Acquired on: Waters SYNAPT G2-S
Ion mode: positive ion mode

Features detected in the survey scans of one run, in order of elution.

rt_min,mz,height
0.12,219.887,1.7e2
0.14,172.853,2.8e2
0.16,177.891,1.2e2
0.19,201.854,1.8e2
0.19,185.915,1.7e2
0.19,279.848,1.3e2
0.19,176.975,1.2e2
0.21,114.978,9.3e1
0.21,102.950,9.3e1
0.25,152.050,2.1e2
0.26,214.905,2.6e2
0.26,157.996,1.7e2
0.26,156.035,1.6e2
0.26,270.874,1.4e2
0.26,302.808,1.2e2
0.26,73.935,9.1e1
0.28,128.967,1.7e2
0.28,242.874,1.5e2
0.31,115.959,2.6e2
0.31,168.946,2.3e2
0.32,182.953,3.4e2
0.32,177.119,2.3e2
0.32,196.902,1.6e2
0.32,224.896,1.3e2
0.32,114.942,8.5e1
0.34,98.968,3.6e2
0.34,149.016,1.7e2
0.34,412.743,1.6e2
0.34,179.905,1.4e2
0.36,193.907,1.9e2
0.36,259.842,1.8e2
0.36,138.945,1.5e2
0.36,243.870,1.2e2
0.36,92.962,1.1e2
0.36,239.878,1.1e2
0.38,141.975,3.3e2
0.38,202.885,1.5e2
0.38,257.841,6.4e1
0.40,241.871,6.2e2
0.40,192.932,2.5e2
